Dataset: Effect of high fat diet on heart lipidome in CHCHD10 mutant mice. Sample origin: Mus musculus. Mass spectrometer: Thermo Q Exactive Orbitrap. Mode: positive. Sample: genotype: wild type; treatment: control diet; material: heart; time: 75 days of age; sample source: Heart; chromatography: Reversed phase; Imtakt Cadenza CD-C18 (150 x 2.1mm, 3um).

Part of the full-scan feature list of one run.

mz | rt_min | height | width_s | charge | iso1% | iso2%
275.866 | 1.94 | 4.4e5 | 5 | - | - | -
343.853 | 1.94 | 4.3e5 | 5 | - | - | -
354.994 | 1.94 | 4.2e5 | 7 | - | - | -
321.892 | 1.94 | 4.0e5 | 6 | - | - | -
571.962 | 1.94 | 3.9e5 | 5 | - | - | -
338.039 | 1.94 | 3.6e5 | 8 | - | - | -
306.188 | 1.94 | 3.5e5 | 8 | - | - | -
261.927 | 1.94 | 3.3e5 | 6 | - | - | -
511.040 | 1.94 | 3.3e5 | 7 | - | - | -
548.996 | 1.94 | 3.1e5 | 5 | - | - | -
511.900 | 1.96 | 4.7e6 | 6 | 1 | 10 | 33
495.926 | 1.96 | 3.6e6 | 6 | - | - | -
332.955 | 1.96 | 3.6e6 | 6 | - | - | -
527.874 | 1.96 | 2.3e6 | 6 | - | - | -
317.029 | 1.96 | 2.2e6 | 6 | - | - | -
457.970 | 1.96 | 2.1e6 | 6 | - | - | -
658.897 | 1.96 | 1.9e6 | 5 | - | - | -
674.870 | 1.96 | 1.8e6 | 5 | - | - | -
333.002 | 1.96 | 1.6e6 | 6 | - | - | -
354.984 | 1.96 | 1.3e6 | 6 | - | - | -
390.259 | 1.96 | 1.2e6 | 7 | 1 | 25 | -
422.862 | 1.96 | 1.1e6 | 6 | - | - | -
529.871 | 1.96 | 1.1e6 | 6 | - | - | -
652.889 | 1.96 | 1.1e6 | 5 | - | - | -
479.952 | 1.96 | 9.9e5 | 5 | - | - | -
397.059 | 1.96 | 8.5e5 | 8 | - | - | -
690.844 | 1.96 | 8.3e5 | 3 | - | - | -
534.006 | 1.96 | 8.1e5 | 7 | - | - | -
497.923 | 1.96 | 8.1e5 | 5 | - | - | -
676.867 | 1.96 | 7.4e5 | 6 | - | - | -
707.998 | 1.96 | 7.4e5 | 5 | - | - | -
464.025 | 1.96 | 7.2e5 | 6 | - | - | -
346.046 | 1.96 | 7.1e5 | 9 | - | - | -
585.832 | 1.96 | 7.1e5 | 5 | - | - | -
642.922 | 1.96 | 6.8e5 | 6 | - | - | -
660.893 | 1.96 | 6.8e5 | 3 | - | - | -
316.982 | 1.96 | 6.6e5 | 6 | - | - | -
799.884 | 1.96 | 6.5e5 | 3 | - | - | -
438.836 | 1.96 | 6.3e5 | 5 | - | - | -
908.926 | 1.96 | 6.3e5 | 5 | - | - | -
638.912 | 1.96 | 6.3e5 | 5 | - | - | -
295.000 | 1.96 | 6.0e5 | 6 | - | - | -
569.859 | 1.96 | 6.0e5 | 6 | - | - | -
439.069 | 1.96 | 5.9e5 | 6 | - | - | -
821.867 | 1.96 | 5.6e5 | 5 | - | - | -
251.136 | 1.96 | 5.5e5 | 7 | - | - | -
416.197 | 1.96 | 5.4e5 | 6 | - | - | -
642.969 | 1.96 | 5.4e5 | 3 | - | - | -
334.952 | 1.96 | 5.3e5 | 6 | - | - | -
301.055 | 1.96 | 5.2e5 | 7 | - | - | -
491.916 | 1.96 | 5.1e5 | 6 | - | - | -
626.995 | 1.96 | 5.0e5 | 6 | - | - | -
279.191 | 1.96 | 5.0e5 | 7 | - | - | -
440.833 | 1.96 | 5.0e5 | 5 | - | - | -
484.862 | 1.96 | 4.9e5 | 6 | - | - | -
254.069 | 1.96 | 4.9e5 | 12 | - | - | -
432.891 | 1.96 | 4.7e5 | 5 | - | - | -
407.238 | 1.96 | 4.6e5 | 6 | - | - | -
532.955 | 1.96 | 4.5e5 | 5 | - | - | -
386.942 | 1.96 | 4.5e5 | 5 | - | - | -
654.885 | 1.96 | 4.4e5 | 5 | - | - | -
296.019 | 1.96 | 4.2e5 | 8 | - | - | -
426.069 | 1.96 | 4.2e5 | 5 | - | - | -
292.025 | 1.96 | 4.1e5 | 7 | - | - | -
600.956 | 1.96 | 4.0e5 | 5 | - | - | -
301.101 | 1.96 | 4.0e5 | 6 | - | - | -
746.001 | 1.96 | 4.0e5 | 7 | - | - | -
763.926 | 1.96 | 3.9e5 | 5 | - | - | -
332.028 | 1.96 | 3.3e5 | 7 | - | - | -
946.880 | 1.96 | 3.3e5 | 5 | - | - | -
435.988 | 1.98 | 5.4e6 | 6 | - | - | -
414.006 | 1.98 | 5.3e6 | 6 | 1 | 7 | 16
451.962 | 1.98 | 5.0e6 | 5 | 1 | 9 | 20
523.047 | 1.98 | 4.3e6 | 6 | 1 | 10 | 15
398.032 | 1.98 | 4.1e6 | 6 | 1 | 9 | 9
473.944 | 1.98 | 3.6e6 | 6 | 1 | 4 | 19
561.003 | 1.98 | 2.1e6 | 6 | - | - | -
458.017 | 1.98 | 2.1e6 | 6 | - | - | -
576.977 | 1.98 | 2.0e6 | 6 | 1 | 15 | 36
686.017 | 1.98 | 1.9e6 | 5 | - | - | -
636.914 | 1.98 | 1.9e6 | 5 | - | - | -
432.269 | 1.98 | 1.8e6 | 5 | - | - | -
489.918 | 1.98 | 1.8e6 | 6 | - | - | -
701.991 | 1.98 | 1.7e6 | 6 | - | - | -
442.043 | 1.98 | 1.7e6 | 7 | - | - | -
811.032 | 1.98 | 1.5e6 | 6 | 1 | 26 | 35
620.941 | 1.98 | 1.5e6 | 5 | - | - | -
848.987 | 1.98 | 1.4e6 | 6 | - | - | -
344.999 | 1.98 | 1.3e6 | 8 | - | - | -
310.974 | 1.98 | 1.3e6 | 7 | - | - | -
420.014 | 1.98 | 1.3e6 | 6 | - | - | -
723.973 | 1.98 | 1.2e6 | 5 | - | - | -
326.948 | 1.98 | 1.2e6 | 7 | - | - | -
282.048 | 1.98 | 1.2e6 | 8 | - | - | -
454.039 | 1.98 | 1.2e6 | 6 | - | - | -
437.984 | 1.98 | 1.1e6 | 5 | - | - | -
827.005 | 1.98 | 1.1e6 | 5 | 1 | 19 | 44
598.959 | 1.98 | 1.1e6 | 6 | - | - | -
329.025 | 1.98 | 1.1e6 | 7 | - | - | -
886.943 | 1.98 | 1.1e6 | 5 | - | - | -
512.024 | 1.98 | 1.0e6 | 8 | - | - | -
761.928 | 1.98 | 1.0e6 | 5 | - | - | -
614.932 | 1.98 | 1.0e6 | 5 | - | - | -
422.138 | 1.98 | 9.8e5 | 8 | - | - | -
479.999 | 1.98 | 9.1e5 | 6 | - | - | -
864.961 | 1.98 | 8.5e5 | 6 | - | - | -
404.087 | 1.98 | 8.1e5 | 6 | - | - | -
730.028 | 1.98 | 7.5e5 | 6 | - | - | -
739.947 | 1.98 | 7.3e5 | 5 | 1 | 20 | -
605.013 | 1.98 | 7.1e5 | 5 | - | - | -
850.984 | 1.98 | 7.0e5 | 6 | - | - | -
273.018 | 1.98 | 6.9e5 | 6 | - | - | -
582.985 | 1.98 | 6.8e5 | 7 | - | - | -
470.014 | 1.98 | 6.7e5 | 7 | - | - | -
322.054 | 1.98 | 6.5e5 | 7 | - | - | -
745.954 | 1.98 | 6.4e5 | 5 | - | - | -
833.013 | 1.98 | 6.4e5 | 6 | - | - | -
708.046 | 1.98 | 6.3e5 | 5 | - | - | -
902.917 | 1.98 | 6.2e5 | 5 | - | - | -
545.029 | 1.98 | 6.1e5 | 3 | - | - | -
924.898 | 1.98 | 5.9e5 | 5 | - | - | -
523.103 | 1.98 | 5.8e5 | 5 | - | - | -
692.072 | 1.98 | 5.8e5 | 6 | - | - | -
866.960 | 1.98 | 5.5e5 | 5 | - | - | -
888.940 | 1.98 | 5.2e5 | 3 | - | - | -
892.952 | 1.98 | 5.2e5 | 6 | - | - | -
688.015 | 1.98 | 5.0e5 | 3 | - | - | -
703.988 | 1.98 | 5.0e5 | 5 | - | - | -
438.113 | 1.98 | 5.0e5 | 8 | - | - | -
321.201 | 1.98 | 4.6e5 | 7 | - | - | -
480.123 | 1.98 | 4.6e5 | 9 | - | - | -
426.116 | 1.98 | 4.5e5 | 5 | - | - | -
837.838 | 1.98 | 4.3e5 | 7 | - | - | -
725.969 | 1.98 | 4.2e5 | 5 | - | - | -
752.009 | 1.98 | 4.1e5 | 5 | - | - | -
855.041 | 1.98 | 4.1e5 | 5 | - | - | -
648.117 | 1.98 | 4.0e5 | 3 | - | - | -
892.997 | 1.98 | 4.0e5 | 5 | - | - | -
346.233 | 1.98 | 3.9e5 | 8 | - | - | -
926.897 | 1.98 | 3.8e5 | 6 | - | - | -
491.995 | 1.98 | 3.8e5 | 5 | - | - | -
589.039 | 1.98 | 3.7e5 | 6 | - | - | -
457.043 | 1.98 | 3.5e5 | 6 | - | - | -
419.087 | 1.98 | 3.5e5 | 6 | - | - | -
438.066 | 1.98 | 3.4e5 | 5 | - | - | -
269.087 | 2.00 | 6.0e6 | 9 | 1 | 10 | -
251.036 | 2.00 | 3.3e6 | 7 | - | - | -
501.065 | 2.00 | 2.5e6 | 6 | - | - | -
262.164 | 2.00 | 1.8e6 | 12 | 1 | 15 | -
773.075 | 2.00 | 1.6e6 | 5 | - | - | -
376.050 | 2.00 | 1.5e6 | 6 | - | - | -
545.076 | 2.00 | 1.4e6 | 6 | - | - | -
626.080 | 2.00 | 1.3e6 | 6 | - | - | -
789.050 | 2.00 | 1.3e6 | 6 | - | - | -
457.301 | 2.00 | 1.1e6 | 9 | 1 | 20 | -
507.120 | 2.00 | 1.1e6 | 6 | - | - | -
420.061 | 2.00 | 1.0e6 | 6 | - | - | -
288.992 | 2.00 | 8.7e5 | 7 | - | - | -
682.086 | 2.00 | 7.8e5 | 6 | - | - | -
664.035 | 2.00 | 6.6e5 | 6 | - | - | -
295.047 | 2.00 | 6.1e5 | 7 | - | - | -
332.096 | 2.00 | 5.2e5 | 9 | - | - | -
833.060 | 2.00 | 5.1e5 | 5 | - | - | -
791.046 | 2.00 | 4.5e5 | 5 | - | - | -
648.061 | 2.00 | 4.5e5 | 5 | - | - | -
522.120 | 2.00 | 4.2e5 | 5 | - | - | -
817.086 | 2.00 | 4.1e5 | 6 | - | - | -
567.058 | 2.00 | 4.0e5 | 8 | - | - | -
460.014 | 2.00 | 4.0e5 | 7 | - | - | -
258.064 | 2.00 | 3.9e5 | 12 | - | - | -
1039.079 | 2.00 | 3.9e5 | 5 | - | - | -
871.015 | 2.00 | 3.8e5 | 5 | - | - | -
529.102 | 2.00 | 3.3e5 | 6 | - | - | -
279.073 | 2.00 | 3.0e5 | 7 | - | - | -
400.157 | 2.02 | 5.0e6 | 9 | 1 | 16 | -
276.180 | 2.02 | 2.7e6 | 8 | 1 | 14 | -
575.124 | 2.02 | 1.6e6 | 12 | 1 | 28 | -
474.068 | 2.02 | 7.9e5 | 10 | - | - | -
644.130 | 2.02 | 6.6e5 | 5 | - | - | -
415.156 | 2.02 | 6.6e5 | 6 | - | - | -
585.287 | 2.02 | 5.9e5 | 7 | - | - | -
284.098 | 2.02 | 5.6e5 | 6 | - | - | -
559.150 | 2.02 | 4.8e5 | 6 | - | - | -
253.032 | 2.02 | 4.7e5 | 6 | - | - | -
264.143 | 2.02 | 4.3e5 | 8 | - | - | -
525.284 | 2.02 | 4.2e5 | 7 | - | - | -
315.142 | 2.02 | 4.2e5 | 9 | - | - | -
345.077 | 2.02 | 3.4e5 | 17 | - | - | -
266.074 | 2.02 | 3.1e5 | 7 | - | - | -
497.235 | 2.04 | 1.0e6 | 7 | - | - | -
541.261 | 2.04 | 6.5e5 | 7 | 1 | 28 | -
537.168 | 2.04 | 6.4e5 | 8 | - | - | -
564.358 | 2.04 | 5.7e5 | 9 | 1 | 37 | -
608.384 | 2.04 | 4.0e5 | 8 | - | - | -
652.411 | 2.04 | 3.5e5 | 8 | - | - | -
409.183 | 2.06 | 1.5e6 | 7 | 1 | 21 | 4
432.281 | 2.06 | 1.4e6 | 7 | 1 | 17 | -
453.209 | 2.06 | 1.3e6 | 7 | 1 | 21 | -
388.253 | 2.06 | 1.3e6 | 7 | 1 | 15 | -
476.306 | 2.06 | 1.2e6 | 8 | - | - | -
